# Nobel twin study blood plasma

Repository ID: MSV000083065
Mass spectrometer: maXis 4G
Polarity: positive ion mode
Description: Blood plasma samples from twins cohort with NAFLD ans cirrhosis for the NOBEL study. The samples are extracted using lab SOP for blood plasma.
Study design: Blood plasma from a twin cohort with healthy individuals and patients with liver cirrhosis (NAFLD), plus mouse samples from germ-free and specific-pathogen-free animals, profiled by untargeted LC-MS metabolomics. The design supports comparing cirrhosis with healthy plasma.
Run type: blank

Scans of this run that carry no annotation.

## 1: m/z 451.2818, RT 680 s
(116.9989; 55)
(155.0114; 51)
(155.9615; 52)
(161.0945; 55)
(163.0078; 56)
(184.8449; 51)
(221.1102; 46)
(225.0591; 92)
(239.1535; 51)
(263.1380; 48)
(377.1732; 46)
(389.3271; 60)
(393.2578; 55)
(395.2198; 134)
(396.2287; 100)
(408.2965; 48)
(413.0638; 60)
(416.0327; 48)
(430.2838; 61)
(443.3205; 79)
(449.2551; 51)
(451.2798; 999)

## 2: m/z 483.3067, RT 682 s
(123.0385; 99)
(130.9954; 128)
(172.0253; 109)
(195.0998; 128)
(195.1324; 130)
(268.1637; 101)
(283.2644; 96)
(289.2299; 99)
(325.1617; 112)
(329.1718; 96)
(333.9616; 101)
(341.2355; 240)
(373.9333; 104)
(389.1810; 109)
(389.2874; 107)
(402.3214; 120)
(411.1259; 125)
(480.5464; 999)
(481.2114; 168)
(481.2656; 293)
(481.5520; 703)
(483.3022; 780)

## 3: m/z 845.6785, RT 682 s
(179.1430; 30)
(184.0735; 999)
(185.0757; 115)
(190.1610; 24)
(238.8914; 29)
(269.9351; 30)
(284.9833; 26)
(431.9420; 41)
(479.0282; 25)
(502.3332; 24)
(535.9716; 24)
(554.3467; 26)
(563.5565; 27)
(667.5758; 26)
(808.0016; 143)
(827.6469; 46)
(828.6050; 31)
(829.6025; 29)
(842.1277; 30)
(842.6470; 25)
(843.6897; 40)
(845.6785; 80)

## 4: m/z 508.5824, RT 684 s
(86.0967; 19)
(175.1422; 21)
(179.1032; 18)
(184.0705; 29)
(219.8855; 18)
(254.2900; 28)
(256.3050; 58)
(258.7578; 18)
(260.8936; 19)
(273.1376; 17)
(307.0089; 18)
(314.2818; 26)
(375.9977; 25)
(401.9857; 24)
(402.1513; 18)
(406.2369; 24)
(436.2038; 20)
(447.2098; 27)
(477.2146; 18)
(505.4166; 32)
(506.5712; 30)
(508.5798; 999)

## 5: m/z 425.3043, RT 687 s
(137.1317; 292)
(153.0215; 186)
(170.9957; 306)
(172.0357; 246)
(174.9908; 566)
(177.0065; 267)
(184.0697; 267)
(211.1083; 320)
(267.1721; 756)
(302.1617; 243)
(321.2281; 376)
(323.2396; 281)
(341.1979; 186)
(359.2098; 457)
(369.2500; 433)
(377.2227; 651)
(379.2180; 380)
(381.3171; 295)
(395.2324; 999)
(397.2331; 246)
(423.3838; 204)
(425.3031; 679)

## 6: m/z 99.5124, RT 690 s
(76.9298; 130)
(78.9978; 165)
(79.9962; 68)
(80.9401; 58)
(83.9957; 72)
(88.0050; 247)
(89.0039; 144)
(97.0102; 999)
(97.0775; 23)
(98.0062; 82)

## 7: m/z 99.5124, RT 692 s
(76.9282; 13)
(78.9980; 101)
(84.9622; 20)
(88.0043; 358)
(89.0010; 104)
(97.0107; 999)
(97.9693; 59)
(98.0104; 85)

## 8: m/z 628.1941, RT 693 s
(167.0551; 121)
(207.0321; 243)
(223.0645; 587)
(225.0426; 713)
(265.0194; 120)
(266.9963; 289)
(268.9778; 129)
(281.0521; 239)
(283.0295; 132)
(285.0099; 407)
(297.0807; 138)
(299.0626; 530)
(300.0630; 155)
(301.0562; 129)
(355.0710; 944)
(356.0720; 213)
(357.0680; 210)
(359.0327; 186)
(371.1044; 999)
(372.1008; 392)
(373.0995; 224)
(445.1203; 275)

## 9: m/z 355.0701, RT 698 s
(77.0040; 302)
(91.0566; 270)
(100.0663; 316)
(113.0256; 280)
(117.0762; 472)
(121.0656; 261)
(131.0891; 302)
(148.0861; 234)
(149.1332; 243)
(187.1554; 316)
(207.0334; 229)
(247.2171; 335)
(260.0361; 371)
(261.0277; 536)
(268.0079; 426)
(285.0067; 504)
(286.0048; 426)
(287.0097; 266)
(313.2946; 229)
(331.2963; 545)
(349.3260; 358)
(355.0707; 999)

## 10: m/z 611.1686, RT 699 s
(149.0452; 111)
(223.0636; 580)
(224.0657; 87)
(225.0440; 276)
(226.0433; 115)
(267.0010; 142)
(268.9753; 102)
(281.0520; 132)
(283.0307; 94)
(285.0105; 391)
(286.0099; 149)
(297.0818; 90)
(299.0631; 278)
(355.0696; 999)
(356.0709; 250)
(357.0701; 226)
(359.0291; 118)
(371.1014; 865)
(372.1000; 284)
(373.0997; 135)
(445.1183; 194)
(609.3436; 177)

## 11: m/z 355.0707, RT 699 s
(75.0254; 264)
(83.0875; 150)
(95.0197; 242)
(95.0874; 163)
(101.0436; 180)
(109.1001; 172)
(115.9635; 251)
(125.0551; 167)
(133.0997; 154)
(135.0901; 242)
(151.0205; 180)
(260.0365; 321)
(262.0260; 167)
(303.0244; 158)
(313.2833; 282)
(331.3043; 999)
(332.3074; 224)
(333.3074; 176)
(343.0012; 202)
(350.3181; 255)
(353.1506; 198)
(355.0676; 158)

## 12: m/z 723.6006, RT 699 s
(109.1027; 68)
(123.0817; 76)
(125.0197; 63)
(149.1336; 59)
(153.0739; 69)
(156.0931; 58)
(162.1007; 71)
(184.0737; 628)
(203.0953; 63)
(237.1168; 66)
(390.2489; 89)
(395.2270; 66)
(421.0486; 72)
(614.5954; 58)
(681.1611; 68)
(720.5370; 63)
(720.5927; 332)
(721.2091; 68)
(721.4063; 58)
(721.4847; 60)
(721.5930; 170)
(723.6027; 999)

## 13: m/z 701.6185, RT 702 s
(117.0981; 46)
(122.0987; 46)
(125.0065; 60)
(165.0845; 75)
(184.0739; 999)
(185.0757; 89)
(225.0400; 65)
(311.1455; 51)
(346.7125; 50)
(371.0947; 99)
(384.3258; 144)
(385.3271; 97)
(401.3522; 56)
(599.2788; 45)
(653.5745; 44)
(665.5526; 51)
(665.6013; 228)
(666.5793; 59)
(683.6295; 103)
(684.6028; 45)
(698.4158; 136)
(699.4075; 89)

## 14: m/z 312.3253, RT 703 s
(85.1020; 73)
(97.0986; 56)
(115.0788; 50)
(175.0731; 42)
(187.1900; 50)
(189.1305; 99)
(211.0291; 36)
(241.1097; 73)
(249.1574; 76)
(253.1774; 63)
(289.2816; 49)
(292.8989; 66)
(293.2028; 38)
(295.2090; 64)
(312.3274; 999)

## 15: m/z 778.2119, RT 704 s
(124.9963; 108)
(146.9763; 75)
(184.0730; 999)
(207.0293; 98)
(223.0632; 294)
(224.0657; 64)
(225.0452; 213)
(266.9977; 108)
(281.0527; 163)
(285.0080; 105)
(297.0809; 73)
(299.0601; 196)
(355.0699; 246)
(356.0695; 93)
(371.1022; 515)
(372.1051; 138)
(373.0993; 76)
(429.0880; 94)
(430.0952; 70)
(445.1173; 119)
(774.6164; 71)
(775.5915; 70)

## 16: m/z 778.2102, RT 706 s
(184.0729; 999)
(223.0621; 268)
(225.0437; 88)
(227.0419; 57)
(281.0532; 104)
(285.0110; 120)
(297.0856; 99)
(299.0609; 163)
(355.0691; 224)
(356.0716; 89)
(359.0274; 138)
(361.0216; 55)
(371.1026; 319)
(372.1019; 137)
(373.0922; 83)
(429.0825; 122)
(445.1059; 72)
(446.1296; 67)
(774.6105; 176)
(775.6373; 103)
(776.5891; 60)
(776.6486; 80)

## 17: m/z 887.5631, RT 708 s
(81.0712; 66)
(93.0692; 94)
(115.0770; 66)
(178.1313; 64)
(184.0726; 470)
(199.1472; 69)
(235.1279; 66)
(255.1413; 72)
(265.0135; 69)
(265.9835; 116)
(280.9646; 75)
(283.0212; 230)
(283.9983; 165)
(341.3036; 365)
(355.0700; 75)
(395.3131; 84)
(602.5901; 84)
(605.5505; 83)
(627.5344; 999)
(628.5312; 231)
(629.5393; 259)
(885.5468; 144)

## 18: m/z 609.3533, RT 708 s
(99.0439; 56)
(125.1306; 55)
(223.0617; 62)
(265.0179; 51)
(267.0118; 111)
(271.1135; 66)
(281.0551; 54)
(299.0667; 85)
(300.9660; 55)
(311.2845; 54)
(341.0199; 84)
(347.1848; 84)
(355.0711; 216)
(356.0711; 56)
(371.1000; 49)
(379.2104; 49)
(401.0057; 67)
(430.0692; 49)
(480.9661; 54)
(571.1107; 56)
(607.3595; 77)
(609.3536; 999)

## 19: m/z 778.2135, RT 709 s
(184.0728; 999)
(207.0309; 84)
(223.0641; 544)
(225.0442; 286)
(266.9965; 145)
(267.9980; 91)
(281.0528; 124)
(285.0099; 128)
(297.0835; 204)
(299.0638; 270)
(300.0624; 105)
(355.0716; 516)
(356.0724; 99)
(359.0292; 209)
(371.1011; 555)
(372.1047; 137)
(373.0999; 195)
(429.0878; 260)
(445.1194; 121)
(693.9847; 112)
(774.5620; 91)
(774.6309; 93)

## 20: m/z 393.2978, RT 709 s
(91.8645; 32)
(111.1159; 36)
(125.0193; 33)
(135.0783; 42)
(149.0234; 999)
(150.0282; 73)
(167.0367; 236)
(181.0940; 32)
(184.0725; 304)
(219.0929; 29)
(239.2426; 34)
(245.2276; 49)
(249.1518; 34)
(262.2542; 189)
(267.0901; 31)
(271.1568; 29)
(272.0595; 30)
(276.2268; 30)
(281.1775; 101)
(338.1750; 32)
(391.2713; 55)
(393.2940; 867)

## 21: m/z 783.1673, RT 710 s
(86.0960; 24)
(124.9992; 59)
(184.0734; 999)
(185.0764; 39)
(223.0646; 14)
(225.0488; 13)
(226.0423; 10)
(266.9993; 17)
(299.0603; 22)
(300.0645; 11)
(301.0584; 15)
(355.0707; 18)
(356.0692; 13)
(357.0666; 13)
(371.1043; 22)
(372.1050; 12)
(373.1007; 12)
(393.3007; 36)
(394.3004; 12)
(413.2625; 12)
(783.1663; 263)

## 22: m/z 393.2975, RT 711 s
(113.1334; 38)
(120.0557; 14)
(121.0278; 21)
(123.0406; 15)
(149.0232; 999)
(150.0274; 103)
(151.0281; 19)
(151.1009; 17)
(151.1538; 18)
(167.0336; 215)
(168.0334; 26)
(169.0377; 15)
(179.1834; 16)
(184.0733; 145)
(262.2579; 63)
(264.2718; 14)
(279.1605; 37)
(324.2944; 15)
(340.3658; 31)
(348.8671; 16)
(391.2098; 17)
(393.2987; 481)

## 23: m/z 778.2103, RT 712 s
(124.9996; 76)
(184.0729; 999)
(207.0316; 90)
(223.0635; 522)
(225.0429; 260)
(226.0452; 89)
(281.0502; 115)
(285.0069; 133)
(297.0844; 199)
(299.0591; 513)
(300.0624; 114)
(355.0740; 514)
(356.0689; 235)
(357.0665; 108)
(359.0280; 319)
(371.1029; 389)
(372.1056; 217)
(373.0847; 101)
(429.0890; 82)
(446.1257; 123)
(693.9921; 136)
(774.6135; 128)

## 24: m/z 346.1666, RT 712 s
(77.0048; 104)
(79.0566; 76)
(83.0880; 48)
(84.0835; 63)
(95.0842; 104)
(109.1040; 70)
(123.1186; 118)
(137.1314; 44)
(167.9957; 348)
(179.1743; 51)
(188.1238; 55)
(191.0046; 73)
(208.0216; 166)
(213.0416; 51)
(252.9125; 58)
(263.8866; 50)
(280.8939; 47)
(286.1977; 64)
(312.1452; 51)
(327.1815; 51)
(330.0281; 48)
(346.1664; 999)

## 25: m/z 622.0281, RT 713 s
(227.9300; 30)
(228.9075; 24)
(229.9310; 27)
(245.9352; 25)
(247.9309; 26)
(267.9402; 34)
(287.9444; 20)
(289.9385; 25)
(311.9440; 21)
(331.9535; 26)
(349.9668; 22)
(351.9636; 30)
(393.9666; 33)
(414.9745; 19)
(415.9740; 20)
(475.9968; 33)
(477.9928; 39)
(538.5266; 19)
(540.0123; 107)
(540.9994; 22)
(558.0130; 53)
(622.0318; 999)

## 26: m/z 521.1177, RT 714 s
(137.1370; 34)
(149.0481; 33)
(181.0832; 31)
(190.9964; 29)
(207.0317; 237)
(208.0340; 68)
(209.0124; 87)
(223.0646; 826)
(224.0639; 87)
(225.0429; 999)
(226.0443; 103)
(227.0384; 187)
(265.0182; 35)
(267.0000; 29)
(281.0516; 240)
(282.0452; 73)
(283.0301; 115)
(284.0307; 26)
(297.0846; 49)
(299.0626; 819)
(300.0588; 126)
(301.0652; 60)

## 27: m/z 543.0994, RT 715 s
(89.0613; 66)
(115.1146; 74)
(121.0996; 78)
(169.8807; 74)
(173.1561; 64)
(181.0845; 60)
(192.9798; 66)
(207.0319; 64)
(225.0415; 76)
(271.0819; 64)
(299.0593; 179)
(303.2814; 66)
(335.1388; 78)
(356.7687; 68)
(357.0782; 62)
(371.2203; 84)
(488.7733; 66)
(493.3642; 115)
(516.1945; 64)
(540.3279; 74)
(541.1658; 76)
(543.1019; 999)

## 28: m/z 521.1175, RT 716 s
(167.0547; 44)
(190.9991; 36)
(207.0313; 226)
(208.0359; 33)
(209.0108; 60)
(223.0645; 999)
(224.0654; 206)
(225.0423; 843)
(226.0452; 266)
(227.0362; 174)
(265.0191; 62)
(268.9789; 29)
(281.0497; 147)
(282.0518; 64)
(283.0333; 57)
(297.0841; 102)
(298.0864; 30)
(299.0619; 853)
(300.0647; 227)
(301.0599; 98)
(359.0318; 32)
(503.1308; 29)

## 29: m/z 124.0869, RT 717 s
(83.0640; 32)
(124.0857; 999)

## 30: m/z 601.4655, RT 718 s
(85.0992; 47)
(86.0734; 51)
(101.0638; 43)
(113.0235; 44)
(167.0578; 38)
(184.0755; 70)
(198.1886; 37)
(210.1272; 44)
(263.1673; 36)
(277.1562; 47)
(333.0651; 43)
(355.0706; 43)
(441.2097; 40)
(445.3681; 44)
(451.2859; 35)
(457.1974; 40)
(506.3822; 47)
(520.2946; 35)
(582.4968; 41)
(599.3432; 44)
(599.4373; 76)
(601.4681; 999)

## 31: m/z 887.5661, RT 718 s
(81.0694; 313)
(107.0884; 114)
(169.0335; 133)
(179.0651; 122)
(184.0745; 539)
(205.1574; 128)
(268.0025; 292)
(269.2254; 189)
(283.0180; 446)
(283.9991; 404)
(341.3062; 590)
(342.3107; 178)
(363.3106; 120)
(603.5904; 170)
(606.5585; 122)
(625.5189; 138)
(627.5344; 999)
(628.5379; 584)
(629.5546; 715)
(843.9762; 130)
(868.6359; 144)
(885.5468; 547)

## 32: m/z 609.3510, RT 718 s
(89.0575; 171)
(110.9367; 86)
(149.0453; 120)
(223.1300; 65)
(236.0819; 69)
(245.8309; 74)
(279.8461; 92)
(282.9960; 72)
(299.0679; 166)
(307.1593; 72)
(341.1163; 67)
(348.1197; 81)
(362.7618; 65)
(364.2954; 65)
(369.1785; 104)
(429.0628; 67)
(446.9647; 74)
(506.1774; 69)
(511.6090; 71)
(607.2336; 71)
(607.3308; 85)
(609.3495; 999)

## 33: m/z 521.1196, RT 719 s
(149.0448; 229)
(167.0556; 100)
(207.0322; 256)
(223.0623; 695)
(224.0577; 98)
(225.0438; 969)
(226.0433; 81)
(226.0614; 89)
(239.0910; 140)
(281.0515; 266)
(282.0501; 80)
(297.0817; 133)
(298.0857; 105)
(299.0614; 999)
(300.0620; 630)
(301.0625; 278)
(344.9756; 114)
(345.9760; 99)
(418.9882; 158)
(503.1067; 142)
(504.1123; 89)
(505.1219; 93)

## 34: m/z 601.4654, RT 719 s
(95.0888; 56)
(123.0791; 47)
(147.1348; 51)
(150.0620; 46)
(157.1198; 55)
(177.1306; 79)
(184.0692; 50)
(190.9036; 49)
(195.1045; 44)
(236.1453; 44)
(330.9498; 47)
(358.7143; 51)
(358.9173; 51)
(384.3246; 46)
(407.7651; 46)
(422.2891; 94)
(429.2924; 45)
(544.0991; 51)
(596.6397; 46)
(599.3028; 89)
(599.4662; 72)
(601.4688; 999)

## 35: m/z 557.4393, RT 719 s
(115.0777; 34)
(121.0642; 25)
(127.1135; 25)
(211.0935; 24)
(212.0270; 25)
(221.1412; 26)
(225.0331; 36)
(232.8942; 34)
(248.2327; 29)
(259.2080; 25)
(281.0580; 25)
(310.1339; 26)
(329.0945; 43)
(335.8244; 25)
(359.1561; 30)
(510.0172; 26)
(519.3472; 24)
(541.4583; 45)
(554.5598; 25)
(555.3555; 41)
(555.4427; 34)
(557.4354; 999)

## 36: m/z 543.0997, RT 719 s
(113.0632; 36)
(115.1141; 38)
(135.1204; 51)
(152.0811; 51)
(169.0540; 45)
(182.0891; 35)
(186.1256; 40)
(187.0723; 46)
(189.1044; 39)
(223.1474; 33)
(225.0377; 47)
(225.0579; 60)
(269.0045; 38)
(289.8278; 35)
(298.0818; 49)
(299.0713; 35)
(405.3074; 36)
(406.8596; 33)
(462.9608; 40)
(522.5063; 36)
(541.3315; 44)
(543.1031; 999)

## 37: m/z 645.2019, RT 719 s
(75.0451; 86)
(137.1304; 140)
(162.0990; 114)
(209.1316; 96)
(211.0969; 107)
(225.0454; 101)
(241.0740; 114)
(253.0986; 86)
(264.2670; 200)
(266.9990; 99)
(283.2427; 86)
(299.0931; 146)
(307.1954; 88)
(315.1714; 86)
(355.1278; 88)
(485.1084; 263)
(487.1083; 99)
(529.4246; 94)
(538.3265; 86)
(642.1706; 96)
(643.5189; 91)
(645.2060; 999)

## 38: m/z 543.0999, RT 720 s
(95.0875; 23)
(153.0530; 21)
(175.0054; 16)
(181.0823; 16)
(184.0729; 40)
(223.1376; 19)
(225.0408; 28)
(225.0666; 50)
(264.2726; 18)
(284.0261; 26)
(299.0629; 19)
(300.0626; 21)
(301.0635; 77)
(342.0053; 20)
(358.0638; 18)
(403.3069; 17)
(414.9601; 17)
(420.9953; 30)
(535.0536; 22)
(541.3027; 23)
(541.3707; 20)
(543.1016; 999)

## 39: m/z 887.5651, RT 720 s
(95.0843; 119)
(174.0743; 82)
(184.0728; 413)
(212.9052; 76)
(215.1784; 82)
(265.0074; 154)
(281.9807; 107)
(283.0148; 374)
(283.9965; 167)
(285.0016; 87)
(341.3094; 300)
(344.1414; 89)
(404.2701; 74)
(627.4160; 132)
(627.5367; 999)
(628.5320; 350)
(629.5557; 258)
(630.5562; 104)
(689.6020; 85)
(883.3293; 76)
(885.5504; 341)
(885.6977; 80)

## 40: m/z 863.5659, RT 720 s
(79.0525; 129)
(86.0947; 110)
(95.0858; 107)
(109.1024; 200)
(184.0721; 548)
(185.0746; 97)
(245.2307; 102)
(263.2405; 100)
(283.0222; 105)
(284.8175; 102)
(285.0057; 139)
(341.3044; 171)
(603.3569; 107)
(603.5370; 999)
(604.5460; 531)
(605.5405; 178)
(631.7339; 95)
(645.0498; 97)
(801.1244; 107)
(859.6708; 146)
(860.5703; 119)
(861.1871; 105)

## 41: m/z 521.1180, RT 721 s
(149.0457; 211)
(167.0556; 123)
(168.0558; 79)
(207.0325; 126)
(208.0341; 82)
(210.9874; 66)
(223.0636; 861)
(224.0648; 249)
(225.0405; 504)
(226.0442; 150)
(239.0984; 131)
(281.0479; 282)
(283.0393; 75)
(297.0836; 195)
(298.8268; 67)
(299.0616; 999)
(300.0625; 199)
(301.0602; 102)
(384.9639; 73)
(419.9988; 78)
(503.1056; 74)
(504.1034; 99)

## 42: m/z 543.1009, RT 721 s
(112.1175; 34)
(116.1321; 37)
(133.0877; 31)
(135.0842; 28)
(139.1096; 51)
(147.0644; 38)
(183.0497; 40)
(184.0007; 38)
(217.8618; 36)
(225.0404; 66)
(227.0268; 28)
(267.1255; 34)
(300.0609; 31)
(301.0621; 102)
(304.0603; 42)
(408.2086; 30)
(509.3882; 39)
(524.4287; 43)
(541.2729; 41)
(541.3148; 42)
(541.3973; 33)
(543.1042; 999)

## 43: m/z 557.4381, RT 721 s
(123.0416; 29)
(125.0596; 27)
(133.0890; 31)
(135.0798; 30)
(171.0029; 28)
(184.1204; 40)
(195.0614; 32)
(281.0509; 33)
(285.0131; 27)
(291.2725; 39)
(328.8229; 32)
(367.2085; 38)
(374.9848; 27)
(382.0565; 30)
(431.4736; 27)
(472.7796; 27)
(483.3149; 44)
(539.1380; 27)
(550.6823; 35)
(555.3086; 35)
(555.9059; 37)
(557.4413; 999)

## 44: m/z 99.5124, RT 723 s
(83.9972; 59)
(88.0051; 139)
(89.0018; 80)
(97.0102; 999)
(97.9603; 61)
(98.0067; 300)

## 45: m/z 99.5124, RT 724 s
(83.0480; 88)
(88.0041; 219)
(97.0091; 999)
(98.0102; 142)

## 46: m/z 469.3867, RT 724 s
(89.0610; 25)
(170.9978; 26)
(184.0730; 27)
(193.0834; 39)
(278.0770; 25)
(281.1261; 36)
(284.8208; 28)
(288.0359; 47)
(305.2479; 25)
(344.1372; 25)
(375.6711; 28)
(384.9322; 28)
(391.4657; 34)
(407.2938; 22)
(438.0099; 28)
(447.2592; 24)
(449.2559; 24)
(467.1659; 27)
(467.2328; 24)
(467.3617; 36)
(467.8506; 24)
(469.3858; 999)

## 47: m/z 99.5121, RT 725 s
(76.9341; 66)
(80.9396; 78)
(88.0042; 340)
(89.0042; 72)
(96.9883; 68)
(97.0094; 999)
(98.0032; 142)

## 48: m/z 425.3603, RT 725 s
(97.1001; 38)
(129.0383; 38)
(185.0289; 35)
(185.0766; 37)
(189.0093; 49)
(200.0249; 37)
(207.0949; 49)
(209.0209; 60)
(218.0347; 36)
(218.9969; 41)
(259.2060; 36)
(270.3127; 37)
(295.1568; 42)
(331.9239; 42)
(333.3033; 52)
(342.1792; 38)
(379.3547; 41)
(405.0311; 36)
(415.2955; 53)
(423.2417; 38)
(423.7985; 41)
(425.3621; 999)

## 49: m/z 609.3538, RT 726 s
(155.0321; 44)
(165.0213; 40)
(177.1193; 50)
(195.1371; 35)
(195.9825; 34)
(207.0348; 55)
(222.1217; 39)
(223.0634; 44)
(262.2559; 50)
(266.9996; 33)
(299.0587; 101)
(322.2765; 59)
(331.9663; 43)
(355.0393; 47)
(355.0797; 36)
(425.2979; 33)
(445.1857; 37)
(511.7876; 38)
(523.6763; 32)
(550.2463; 39)
(607.3353; 42)
(609.3517; 999)

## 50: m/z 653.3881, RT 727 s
(137.0925; 46)
(172.0910; 43)
(175.0356; 43)
(184.0727; 42)
(211.0860; 54)
(219.0911; 41)
(227.0146; 50)
(264.2716; 46)
(277.2162; 42)
(297.1340; 57)
(299.0882; 50)
(311.0295; 55)
(315.1312; 39)
(321.1687; 63)
(323.0188; 41)
(344.9815; 48)
(350.8210; 46)
(386.7489; 43)
(451.4148; 55)
(459.3055; 41)
(651.4088; 65)
(653.3862; 999)

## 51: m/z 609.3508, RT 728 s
(115.0727; 50)
(137.0931; 48)
(141.0897; 37)
(145.0995; 35)
(193.0851; 35)
(197.0771; 35)
(207.0314; 40)
(223.0953; 56)
(225.0391; 81)
(239.1921; 54)
(285.0051; 36)
(296.1552; 40)
(356.0695; 40)
(375.1750; 48)
(447.1266; 39)
(463.8298; 45)
(468.6595; 38)
(482.9872; 36)
(606.4397; 38)
(607.2627; 52)
(607.4565; 42)
(609.3476; 999)

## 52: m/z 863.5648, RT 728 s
(85.1013; 68)
(95.0835; 42)
(113.9513; 39)
(123.0257; 36)
(123.1157; 61)
(149.1372; 37)
(154.1101; 50)
(184.0739; 312)
(185.0753; 54)
(239.1007; 41)
(251.1486; 45)
(601.5074; 36)
(603.5377; 999)
(604.5392; 291)
(605.5369; 69)
(606.5498; 39)
(830.6188; 43)
(859.5381; 45)
(860.1772; 50)
(860.6089; 38)
(861.1936; 68)
(861.6331; 47)

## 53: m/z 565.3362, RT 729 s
(137.0950; 44)
(147.0097; 53)
(202.9574; 62)
(210.0824; 51)
(213.1832; 47)
(224.9613; 40)
(227.0922; 43)
(251.0293; 43)
(287.1402; 50)
(335.1950; 40)
(343.1845; 54)
(347.1667; 41)
(369.0798; 54)
(388.9446; 40)
(401.9884; 52)
(419.1732; 44)
(436.3167; 58)
(489.0712; 40)
(517.4949; 47)
(522.5172; 46)
(562.5932; 47)
(565.3372; 999)

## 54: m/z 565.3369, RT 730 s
(115.1120; 60)
(135.0378; 64)
(139.0733; 63)
(140.0431; 60)
(167.0522; 47)
(184.0789; 67)
(212.9002; 55)
(223.0698; 50)
(264.2618; 50)
(276.1749; 51)
(282.0523; 57)
(298.8375; 54)
(359.2019; 48)
(400.9933; 55)
(435.2786; 58)
(489.0610; 48)
(505.1071; 51)
(512.2509; 48)
(519.3215; 60)
(531.4294; 50)
(544.3710; 61)
(565.3356; 999)

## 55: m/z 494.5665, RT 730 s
(85.0342; 53)
(115.9654; 106)
(123.1100; 72)
(155.0979; 47)
(162.9056; 41)
(177.1616; 46)
(180.0815; 79)
(194.1990; 46)
(232.7888; 46)
(255.0595; 45)
(256.2938; 43)
(281.2469; 45)
(284.2660; 42)
(291.1599; 41)
(338.2337; 54)
(364.9904; 45)
(365.1889; 42)
(376.2185; 47)
(391.1946; 45)
(491.2979; 64)
(491.3540; 43)
(494.5688; 999)

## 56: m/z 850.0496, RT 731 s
(125.0012; 57)
(184.0728; 999)
(185.0763; 86)
(225.0408; 176)
(234.9659; 69)
(245.0057; 53)
(281.0523; 54)
(285.0176; 118)
(297.0931; 75)
(299.0624; 259)
(355.0668; 211)
(356.0621; 74)
(357.0661; 54)
(371.0964; 71)
(433.3590; 59)
(471.9616; 55)
(472.8610; 64)
(583.9686; 80)
(808.0009; 734)
(846.6262; 93)
(846.6985; 72)
(847.6703; 102)

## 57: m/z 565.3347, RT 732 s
(111.0048; 76)
(139.0361; 56)
(157.0137; 59)
(173.1536; 62)
(185.0732; 54)
(207.0291; 58)
(281.1671; 87)
(282.2799; 124)
(344.8157; 58)
(344.9687; 49)
(415.4377; 63)
(425.1813; 49)
(428.1174; 48)
(468.2766; 59)
(477.0006; 51)
(478.9256; 58)
(504.1125; 54)
(517.5032; 54)
(529.4875; 51)
(563.2729; 66)
(563.3725; 59)
(565.3328; 999)

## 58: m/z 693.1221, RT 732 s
(95.0854; 79)
(104.1050; 68)
(113.0966; 68)
(149.0601; 76)
(159.0858; 62)
(177.0785; 65)
(184.0765; 115)
(191.0759; 65)
(271.1550; 90)
(285.0084; 109)
(295.1206; 79)
(344.9727; 70)
(359.0316; 112)
(401.9863; 79)
(433.0714; 80)
(525.2887; 62)
(651.4005; 71)
(690.1608; 88)
(691.1669; 79)
(691.4685; 102)
(691.5471; 88)
(693.1196; 999)

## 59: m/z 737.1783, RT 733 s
(169.0847; 42)
(184.0738; 94)
(237.2429; 47)
(265.0222; 60)
(266.9982; 67)
(267.9960; 47)
(282.0520; 60)
(285.0108; 46)
(286.0097; 46)
(287.0031; 53)
(301.0613; 57)
(356.0632; 91)
(357.0663; 112)
(372.1019; 63)
(375.0976; 74)
(443.3515; 43)
(446.1159; 45)
(723.6171; 50)
(733.4979; 52)
(734.5496; 58)
(735.1425; 60)
(737.1806; 999)

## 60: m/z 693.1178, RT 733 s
(121.0645; 52)
(123.0418; 53)
(155.1785; 57)
(168.0547; 53)
(177.1298; 53)
(184.0705; 147)
(190.8978; 90)
(233.1886; 57)
(286.0125; 52)
(295.1038; 59)
(299.0659; 65)
(357.0676; 75)
(359.0311; 93)
(416.0329; 55)
(447.3714; 51)
(536.8658; 61)
(594.1235; 50)
(629.3478; 46)
(634.6805; 49)
(678.5811; 46)
(691.1840; 98)
(693.1271; 999)

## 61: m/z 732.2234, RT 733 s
(105.0600; 66)
(184.0724; 999)
(225.0413; 181)
(265.0193; 137)
(266.9984; 150)
(281.0476; 175)
(285.0096; 92)
(297.0850; 161)
(299.0569; 249)
(300.0657; 73)
(339.2883; 74)
(355.0688; 343)
(357.0694; 124)
(371.0995; 551)
(372.1012; 201)
(373.0938; 152)
(374.0732; 74)
(374.0997; 115)
(384.3268; 108)
(429.0846; 89)
(489.0651; 83)
(637.0931; 70)

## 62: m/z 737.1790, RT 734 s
(101.0697; 121)
(145.0674; 176)
(184.0730; 869)
(223.0694; 222)
(225.0565; 121)
(239.0884; 150)
(267.0027; 165)
(270.0093; 185)
(285.0096; 335)
(299.0647; 162)
(335.9397; 141)
(355.0631; 127)
(357.0741; 185)
(371.1027; 170)
(371.1311; 144)
(372.1022; 254)
(387.3164; 118)
(393.2335; 121)
(435.3219; 127)
(615.5050; 124)
(735.4881; 139)
(737.1848; 999)

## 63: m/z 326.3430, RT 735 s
(82.8751; 32)
(99.0437; 37)
(137.0614; 36)
(151.0348; 30)
(169.0657; 40)
(172.1362; 41)
(176.8575; 39)
(176.9757; 30)
(181.1094; 32)
(214.8568; 30)
(215.8860; 50)
(235.8976; 52)
(239.8774; 30)
(243.8835; 91)
(257.8701; 41)
(261.8936; 43)
(263.8876; 84)
(267.1205; 38)
(279.9046; 108)
(293.0041; 30)
(321.9121; 29)
(326.3428; 999)
